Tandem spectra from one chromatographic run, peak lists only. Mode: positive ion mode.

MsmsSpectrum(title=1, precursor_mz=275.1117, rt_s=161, Mz=[275.1103, 217.1048], rel_int=[100.0, 23.4])

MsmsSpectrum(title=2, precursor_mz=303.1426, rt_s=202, Mz=[303.1421, 288.1559, 246.1426, 245.1371, 231.1179], rel_int=[100.0, 4.4, 3.2, 17.1, 3.5])

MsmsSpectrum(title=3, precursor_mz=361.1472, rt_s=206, Mz=[361.1471, 343.1346, 303.1418], rel_int=[100.0, 11.2, 28.1])

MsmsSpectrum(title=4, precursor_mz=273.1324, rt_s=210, Mz=[273.1321, 215.1266, 201.1121, 157.0823], rel_int=[100.0, 10.1, 2.0, 2.1])

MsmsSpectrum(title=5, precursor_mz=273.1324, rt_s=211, Mz=[273.1316, 215.1252], rel_int=[100.0, 12.1])

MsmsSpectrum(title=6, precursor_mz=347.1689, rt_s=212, Mz=[347.1680, 345.1583, 290.1646, 289.1616, 275.1467], rel_int=[100.0, 4.7, 6.6, 30.4, 5.3])

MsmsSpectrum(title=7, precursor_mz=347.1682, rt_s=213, Mz=[347.1681, 290.1680, 289.1625, 275.1456], rel_int=[100.0, 7.1, 34.0, 4.3])

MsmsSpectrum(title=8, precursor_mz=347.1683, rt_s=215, Mz=[347.1665, 290.1629, 289.1633, 275.1448], rel_int=[100.0, 5.6, 33.1, 5.1])

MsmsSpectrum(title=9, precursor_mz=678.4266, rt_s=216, Mz=[678.4266, 484.3121, 441.2854, 440.2870, 398.2690, 397.2659, 396.2578, 353.2349, 352.2349, 309.2119, 308.2065, 264.1817, 246.1699, 220.1570, 176.1295, 114.0915], rel_int=[100.0, 2.4, 2.2, 5.6, 2.2, 3.5, 14.3, 3.0, 13.0, 1.5, 9.0, 4.1, 2.2, 3.7, 2.6, 6.8])

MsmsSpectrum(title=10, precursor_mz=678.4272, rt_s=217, Mz=[678.4277, 528.3348, 485.2979, 484.3128, 441.2849, 440.2857, 397.2623, 396.2588, 353.2381, 352.2339, 310.2100, 309.2097, 308.2064, 265.1839, 264.1816, 246.1723, 221.1510, 220.1545, 176.1305, 158.1187, 114.0914], rel_int=[100.0, 2.3, 1.7, 4.2, 1.5, 7.5, 1.9, 7.2, 3.5, 9.7, 1.7, 3.6, 9.6, 3.0, 9.7, 1.2, 1.3, 4.0, 4.1, 1.4, 8.0])

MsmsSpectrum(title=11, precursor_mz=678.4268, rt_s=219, Mz=[678.4273, 484.3108, 440.2912, 396.2562, 352.2322, 308.2038, 264.1815, 220.1567, 202.1460, 114.0910], rel_int=[100.0, 3.6, 6.5, 10.2, 8.8, 4.6, 8.6, 11.1, 3.7, 10.4])

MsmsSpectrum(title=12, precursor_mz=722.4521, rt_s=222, Mz=[722.4517, 572.3704, 529.3317, 528.3297, 484.3095, 441.2876, 440.2860, 397.2666, 396.2589, 354.2356, 353.2353, 352.2329, 309.2181, 308.2044, 290.1967, 265.1810, 264.1792, 114.0915], rel_int=[100.0, 2.2, 1.6, 3.5, 5.4, 3.1, 10.5, 3.9, 10.4, 1.7, 2.6, 8.5, 2.5, 7.0, 2.1, 1.8, 2.7, 4.2])

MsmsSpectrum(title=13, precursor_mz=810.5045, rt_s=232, Mz=[810.5061, 484.3124, 440.2777, 397.2597, 396.2632, 352.2309, 308.2137, 264.1845], rel_int=[100.0, 9.8, 10.6, 8.0, 5.6, 9.5, 6.2, 4.9])

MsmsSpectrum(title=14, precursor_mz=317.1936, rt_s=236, Mz=[317.1931, 315.1743, 255.1574, 252.1952, 218.0974, 197.1167], rel_int=[100.0, 6.6, 20.4, 9.4, 6.0, 5.3])

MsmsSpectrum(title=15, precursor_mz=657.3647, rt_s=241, Mz=[657.3655, 655.3294], rel_int=[100.0, 4.2])

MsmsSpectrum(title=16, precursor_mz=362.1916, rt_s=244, Mz=[359.6852], rel_int=[100.0])

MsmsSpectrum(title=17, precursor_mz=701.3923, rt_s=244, Mz=[701.3918], rel_int=[100.0])

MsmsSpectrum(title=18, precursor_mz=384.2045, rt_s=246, Mz=[384.2043, 133.0913], rel_int=[100.0, 9.3])

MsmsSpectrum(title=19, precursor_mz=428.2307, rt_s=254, Mz=[428.2310, 425.7237, 425.2235, 277.0921, 233.0687, 218.1032], rel_int=[100.0, 5.2, 5.2, 4.7, 3.8, 4.0])

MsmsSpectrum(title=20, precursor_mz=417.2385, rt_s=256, Mz=[362.2200, 361.2207, 347.2049, 189.0458, 177.1091, 133.0877], rel_int=[15.4, 100.0, 25.4, 12.4, 17.2, 12.1])

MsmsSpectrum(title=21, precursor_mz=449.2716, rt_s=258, Mz=[449.2711, 447.7401, 447.2346, 427.2301, 425.7218, 425.2306, 240.1120, 233.0671, 221.1402, 177.1121, 166.0907, 145.0166, 144.0767, 133.0858], rel_int=[100.0, 13.7, 14.2, 3.9, 4.2, 5.5, 5.3, 4.1, 5.9, 4.8, 6.2, 5.6, 6.9, 13.0])

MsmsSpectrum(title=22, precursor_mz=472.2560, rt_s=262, Mz=[472.2562, 470.2623, 469.7538, 469.2515, 177.1105, 144.0748, 133.0879], rel_int=[100.0, 4.9, 8.9, 3.6, 8.4, 4.9, 7.7])

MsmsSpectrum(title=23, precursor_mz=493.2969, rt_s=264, Mz=[493.2974, 491.7587, 491.2634, 469.2511, 349.1856, 177.1150, 166.0926, 144.0747, 133.0851], rel_int=[100.0, 12.1, 17.5, 6.6, 7.6, 9.8, 8.0, 12.1, 13.2])

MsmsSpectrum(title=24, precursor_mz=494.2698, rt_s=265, Mz=[494.2697, 491.7648, 491.2658, 469.2456, 435.2186, 178.1132, 177.1114, 166.0892, 133.0877], rel_int=[100.0, 4.2, 4.5, 3.8, 3.6, 3.7, 7.1, 4.5, 5.3])

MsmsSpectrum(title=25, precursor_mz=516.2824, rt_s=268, Mz=[516.2822, 513.7721, 513.2720, 177.1154, 144.0763, 133.0855], rel_int=[100.0, 4.7, 8.4, 6.2, 7.9, 9.1])

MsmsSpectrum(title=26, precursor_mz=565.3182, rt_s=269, Mz=[565.3213, 563.2946, 523.2778], rel_int=[100.0, 5.6, 5.5])

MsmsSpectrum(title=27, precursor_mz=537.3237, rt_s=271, Mz=[537.3209, 535.7880, 188.1030, 177.1136, 166.0892, 144.0766, 133.0865], rel_int=[100.0, 31.0, 14.2, 22.3, 15.1, 24.3, 22.3])

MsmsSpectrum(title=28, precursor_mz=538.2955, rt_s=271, Mz=[538.2967, 535.7849, 233.0669, 133.0822], rel_int=[100.0, 5.7, 5.6, 10.0])

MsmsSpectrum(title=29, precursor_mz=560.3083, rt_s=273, Mz=[560.3085, 558.3143, 557.8040, 557.2999, 177.1110, 144.0769, 133.0862, 130.0857], rel_int=[100.0, 7.0, 9.3, 8.0, 8.9, 7.1, 8.6, 6.1])

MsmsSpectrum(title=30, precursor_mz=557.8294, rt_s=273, Mz=[177.1115, 166.0888, 144.0762, 133.0877], rel_int=[60.7, 87.9, 92.4, 100.0])

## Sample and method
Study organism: Homo sapiens
Instrument: maXis
Health: no asthma
Material: child mattress dust
Project: Mattress Dust
MassIVE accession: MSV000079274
